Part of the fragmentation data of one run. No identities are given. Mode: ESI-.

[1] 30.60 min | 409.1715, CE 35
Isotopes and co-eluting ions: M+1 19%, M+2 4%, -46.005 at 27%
322.0448 (10)
361.3472 (3)
362.4109 (19)
364.2435 (100)
366.1337 (5)
392.1533 (6)

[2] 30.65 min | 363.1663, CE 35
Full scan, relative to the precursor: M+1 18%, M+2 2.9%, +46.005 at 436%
112.9494 (21)
119.0644 (21)
130.9446 (9)
141.1410 (4)
143.0075 (33)
149.0026 (6)
161.0113 (47)
178.9730 (100)
201.2084 (20)
221.0632 (7)

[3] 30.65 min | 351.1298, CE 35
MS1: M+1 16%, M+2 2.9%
127.0003 (5)
171.0965 (10)
189.1331 (100)
231.1806 (11)
261.0571 (38)
291.2039 (75)
333.1624 (5)

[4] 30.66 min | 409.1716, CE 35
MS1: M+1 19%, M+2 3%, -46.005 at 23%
362.2610 (8)
364.1718 (100)

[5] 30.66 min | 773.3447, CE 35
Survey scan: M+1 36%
309.1889 (46)
488.1880 (18)
623.3660 (17)
644.0722 (41)
651.2482 (27)
721.3226 (17)
729.3164 (35)
737.3135 (24)
739.1387 (39)
755.0964 (100)

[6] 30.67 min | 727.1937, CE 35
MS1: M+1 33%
303.1218 (3)
321.0601 (5)
363.2233 (4)
387.0607 (4)
405.0971 (6)
623.1985 (11)
709.1280 (100)

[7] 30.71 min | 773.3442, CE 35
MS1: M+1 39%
309.3724 (42)
341.1371 (42)
408.9594 (34)
623.4349 (25)
631.1799 (41)
693.2204 (23)
729.1450 (41)
737.2966 (40)
752.4948 (53)
755.1650 (100)

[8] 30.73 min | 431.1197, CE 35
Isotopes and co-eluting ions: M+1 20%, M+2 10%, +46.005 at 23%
137.0198 (100)
179.0035 (12)
191.1315 (5)
293.1637 (12)
299.1411 (20)
311.1058 (4)

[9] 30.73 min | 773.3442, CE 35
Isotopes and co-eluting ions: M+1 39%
410.2629 (29)
431.1325 (14)
522.2585 (12)
609.2201 (25)
645.2637 (22)
704.3012 (15)
720.1287 (16)
730.3524 (13)
738.2385 (100)
756.2011 (100)

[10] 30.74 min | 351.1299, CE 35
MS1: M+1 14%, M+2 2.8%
189.1035 (100)
231.1012 (7)
261.0395 (21)
291.1393 (59)
333.0650 (8)

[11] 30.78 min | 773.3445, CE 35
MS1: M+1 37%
309.2202 (46)
341.0935 (98)
426.9679 (24)
431.1984 (27)
611.1836 (18)
729.2618 (36)
739.3419 (24)
752.2920 (32)
755.1474 (100)
756.0405 (18)

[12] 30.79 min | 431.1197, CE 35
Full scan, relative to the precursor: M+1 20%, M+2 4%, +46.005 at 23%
136.9335 (100)
179.0097 (8)
191.0939 (5)
293.1155 (6)
299.1332 (18)
311.0864 (5)

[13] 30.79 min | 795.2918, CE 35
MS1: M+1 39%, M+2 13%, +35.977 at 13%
299.3295 (3)
431.2676 (100)
545.3491 (3)
776.1015 (3)
777.2108 (3)

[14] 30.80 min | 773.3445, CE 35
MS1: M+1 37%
323.0342 (15)
342.3002 (25)
410.1525 (54)
559.1486 (14)
645.1617 (50)
676.1354 (15)
694.3702 (16)
720.1703 (42)
737.9548 (55)
756.2043 (100)

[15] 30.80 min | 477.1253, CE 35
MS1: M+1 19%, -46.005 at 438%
158.0981 (37)
275.2587 (43)
314.9014 (79)
388.9365 (36)
417.2660 (39)
431.2800 (100)
432.9515 (67)
441.4585 (92)
458.1719 (37)
459.1816 (62)

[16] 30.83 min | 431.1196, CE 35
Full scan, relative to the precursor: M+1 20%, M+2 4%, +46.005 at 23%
136.9812 (100)
179.1010 (9)
191.0809 (4)
281.0991 (4)
293.1780 (7)
299.1366 (22)
311.1596 (5)

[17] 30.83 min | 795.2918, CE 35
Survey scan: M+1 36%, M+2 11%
362.1511 (3)
363.1121 (3)
431.2623 (100)
485.1317 (9)
776.4500 (4)

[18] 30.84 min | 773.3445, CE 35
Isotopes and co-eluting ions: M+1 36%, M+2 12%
409.9504 (47)
455.4106 (14)
644.9077 (12)
686.3476 (20)
694.2466 (13)
702.0963 (17)
720.3318 (42)
729.8240 (11)
738.1636 (68)
756.1257 (100)

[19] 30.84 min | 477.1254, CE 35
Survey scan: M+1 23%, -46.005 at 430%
183.2007 (37)
243.3060 (38)
325.3388 (45)
373.3144 (50)
387.1231 (65)
414.7590 (82)
431.4029 (32)
433.3501 (31)
441.3577 (100)
459.1420 (94)

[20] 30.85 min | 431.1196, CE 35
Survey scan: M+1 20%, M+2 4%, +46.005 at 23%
136.9626 (100)
138.0851 (10)
178.9886 (9)
190.9916 (4)
293.1742 (7)
299.0536 (22)
300.1252 (3)
311.1556 (5)

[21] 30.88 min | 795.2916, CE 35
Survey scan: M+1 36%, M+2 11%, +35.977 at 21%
363.1794 (3)
431.2358 (100)
485.1647 (13)
486.0249 (4)
544.0662 (4)

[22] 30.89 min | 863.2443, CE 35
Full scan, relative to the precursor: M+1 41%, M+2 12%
431.1431 (100)

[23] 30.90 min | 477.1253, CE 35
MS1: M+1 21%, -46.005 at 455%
189.2013 (45)
275.1586 (76)
345.2422 (99)
357.2473 (63)
373.1951 (68)
375.0586 (47)
431.2617 (61)
433.3911 (63)
434.3040 (71)
459.3698 (100)

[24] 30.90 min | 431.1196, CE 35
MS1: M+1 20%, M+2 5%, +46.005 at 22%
136.9638 (100)
137.9804 (7)
179.0498 (10)
190.9788 (4)
293.0765 (7)
299.0814 (23)
311.0905 (5)

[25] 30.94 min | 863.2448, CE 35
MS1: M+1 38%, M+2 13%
431.2507 (100)

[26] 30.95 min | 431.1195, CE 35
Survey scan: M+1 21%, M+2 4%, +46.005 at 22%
136.9950 (100)
137.9824 (4)
179.0697 (10)
190.9759 (4)
293.1087 (6)
299.0184 (24)
311.1666 (5)

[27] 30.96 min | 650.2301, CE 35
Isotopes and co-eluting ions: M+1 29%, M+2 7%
218.1352 (18)
431.1896 (100)

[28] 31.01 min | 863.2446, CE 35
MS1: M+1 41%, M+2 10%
431.2372 (100)

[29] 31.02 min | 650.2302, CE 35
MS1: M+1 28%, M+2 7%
218.0906 (16)
431.2127 (100)

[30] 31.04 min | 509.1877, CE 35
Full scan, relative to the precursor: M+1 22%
161.0323 (3)
220.8994 (10)
293.1121 (12)
310.9483 (100)
347.2109 (5)
462.5157 (8)
463.2130 (17)
491.1298 (5)

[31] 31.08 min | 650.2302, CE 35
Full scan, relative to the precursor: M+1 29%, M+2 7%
218.1300 (15)
431.1453 (100)

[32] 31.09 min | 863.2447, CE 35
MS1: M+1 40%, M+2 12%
431.1837 (72)
432.1217 (100)
548.2520 (5)
829.8616 (4)
846.4960 (5)

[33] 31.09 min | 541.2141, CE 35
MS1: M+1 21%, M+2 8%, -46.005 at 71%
341.1320 (6)
375.0696 (8)
411.1288 (10)
453.0775 (18)
466.2300 (7)
471.2399 (39)
487.2783 (6)
495.2445 (100)
505.1832 (25)
523.0532 (42)

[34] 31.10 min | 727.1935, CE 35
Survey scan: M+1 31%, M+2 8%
303.0913 (4)
321.0979 (5)
387.1067 (7)
405.0865 (5)
623.1541 (12)
709.1132 (100)

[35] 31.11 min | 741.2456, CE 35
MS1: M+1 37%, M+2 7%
309.2422 (100)
431.1071 (10)
696.2875 (10)
697.2031 (4)

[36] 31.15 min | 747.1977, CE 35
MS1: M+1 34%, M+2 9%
315.1321 (100)

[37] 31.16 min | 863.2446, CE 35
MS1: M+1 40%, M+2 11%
431.1479 (77)
432.3016 (100)
548.0703 (4)

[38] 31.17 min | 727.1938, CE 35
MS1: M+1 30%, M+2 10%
303.0668 (5)
321.1742 (4)
387.0702 (7)
405.0707 (5)
623.1712 (13)
709.1287 (100)

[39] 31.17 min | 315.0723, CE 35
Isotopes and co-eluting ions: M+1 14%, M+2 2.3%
107.9909 (6)
109.0170 (8)
135.0984 (5)
152.0055 (37)
152.9781 (100)
162.9662 (9)
165.0637 (15)
194.9546 (3)
225.1205 (10)

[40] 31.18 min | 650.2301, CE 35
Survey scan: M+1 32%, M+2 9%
218.1065 (20)
219.1445 (8)
431.1925 (60)
432.2617 (100)

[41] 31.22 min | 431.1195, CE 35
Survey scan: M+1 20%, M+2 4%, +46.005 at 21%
137.0171 (100)
179.0241 (9)
191.0504 (5)
293.1489 (5)
299.1079 (24)
311.1683 (6)

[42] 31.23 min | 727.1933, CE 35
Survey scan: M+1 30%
303.1448 (4)
321.0785 (6)
387.1168 (7)
405.0004 (5)
623.1523 (13)
709.1358 (100)

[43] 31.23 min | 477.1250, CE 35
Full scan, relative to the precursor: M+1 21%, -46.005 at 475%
149.0113 (14)
153.0140 (50)
293.2904 (100)
294.9435 (15)
301.2741 (12)
315.2121 (20)
399.4063 (22)
409.4039 (14)
431.0721 (71)
433.0559 (12)

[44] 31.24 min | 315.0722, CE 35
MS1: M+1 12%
107.9093 (6)
108.9824 (9)
134.9646 (8)
151.0253 (6)
152.0683 (37)
152.9505 (100)
163.0040 (10)
164.9291 (14)
207.0451 (4)
225.0761 (7)

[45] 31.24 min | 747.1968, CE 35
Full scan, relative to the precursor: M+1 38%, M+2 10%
315.1003 (100)

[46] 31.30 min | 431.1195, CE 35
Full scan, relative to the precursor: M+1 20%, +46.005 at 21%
136.9472 (100)
179.0356 (8)
191.0184 (5)
293.2311 (6)
299.1703 (19)
311.0733 (5)

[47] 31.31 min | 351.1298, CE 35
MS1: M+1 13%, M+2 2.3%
127.0054 (3)
170.9731 (6)
189.0681 (100)
231.1313 (13)
261.0861 (31)
291.2119 (84)
333.1357 (4)

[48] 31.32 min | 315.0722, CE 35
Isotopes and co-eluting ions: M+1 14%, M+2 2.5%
108.0986 (8)
109.0798 (7)
134.9683 (10)
151.1526 (7)
151.9708 (36)
153.0588 (100)
163.0698 (7)
165.0156 (13)
195.0745 (4)
225.0377 (7)

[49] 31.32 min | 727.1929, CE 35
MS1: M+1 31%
303.1173 (4)
321.0971 (5)
387.0358 (7)
405.0012 (7)
623.2004 (12)
624.2340 (4)
709.1333 (100)
710.1499 (34)

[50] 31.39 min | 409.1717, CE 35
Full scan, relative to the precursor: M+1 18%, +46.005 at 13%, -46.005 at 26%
160.9262 (4)
179.0032 (15)
277.1988 (15)
361.2334 (4)
363.1658 (100)

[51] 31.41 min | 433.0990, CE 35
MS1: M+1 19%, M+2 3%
149.9711 (7)
166.9997 (5)
168.0312 (24)
168.9816 (7)
239.1952 (11)
257.1795 (19)
283.1571 (10)
301.0671 (100)
389.1994 (7)
415.1140 (67)

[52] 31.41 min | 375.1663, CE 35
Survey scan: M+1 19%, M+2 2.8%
191.1999 (4)
243.1235 (9)
255.1823 (4)
272.0320 (3)
288.8277 (3)
315.2114 (100)
329.0717 (24)
330.9585 (5)
345.4008 (8)
357.1272 (7)

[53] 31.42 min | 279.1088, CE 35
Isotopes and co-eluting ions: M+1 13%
88.8915 (3)
101.0376 (7)
112.9901 (6)
116.9556 (100)
118.9755 (5)
159.0829 (5)

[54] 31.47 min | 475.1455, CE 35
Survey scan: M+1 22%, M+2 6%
157.0003 (9)
173.0928 (19)
174.9768 (22)
299.1886 (25)
369.3324 (11)
395.2626 (12)
413.2324 (8)
415.1517 (56)
439.2799 (12)
457.2150 (100)

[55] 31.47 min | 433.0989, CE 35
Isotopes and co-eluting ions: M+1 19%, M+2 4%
149.9857 (8)
167.0161 (5)
167.9862 (23)
168.9821 (6)
239.1133 (9)
257.1332 (18)
283.0627 (8)
301.0749 (100)
389.2115 (6)
415.1549 (60)

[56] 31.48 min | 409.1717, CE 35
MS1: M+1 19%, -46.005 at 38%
277.1127 (11)
363.1992 (100)

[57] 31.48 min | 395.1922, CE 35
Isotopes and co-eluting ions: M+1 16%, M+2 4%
160.9358 (4)
215.1577 (6)
233.1715 (11)
263.0644 (3)
293.1929 (4)
335.2980 (5)
349.2149 (100)
351.3072 (5)
377.1788 (9)

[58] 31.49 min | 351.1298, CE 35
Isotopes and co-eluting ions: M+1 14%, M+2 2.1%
127.0665 (4)
171.1298 (6)
189.0699 (100)
231.0804 (12)
261.1357 (32)
291.1851 (82)
333.1810 (6)

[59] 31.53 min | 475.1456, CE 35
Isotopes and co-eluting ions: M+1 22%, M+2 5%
157.0381 (20)
173.0608 (17)
175.0512 (27)
299.2106 (17)
369.1912 (11)
395.3127 (10)
413.1985 (12)
415.1312 (51)
439.1804 (10)
457.1416 (100)

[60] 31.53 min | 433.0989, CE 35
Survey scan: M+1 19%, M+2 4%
149.9788 (5)
167.1624 (6)
168.0489 (23)
169.0896 (7)
239.1519 (11)
257.1232 (18)
283.0832 (9)
301.0983 (100)
389.2299 (6)
415.1220 (60)

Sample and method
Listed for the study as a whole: Petroselinum crispum, blank sample
MS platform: LTQ-FT (Thermo Fisher Scientific)
Sample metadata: organism: Petroselinum crispum; treatment: greenhouse grown, 34S labeled; cultivar: Paramount; tissue: shoot
Title: LC-MS analysis of parsley
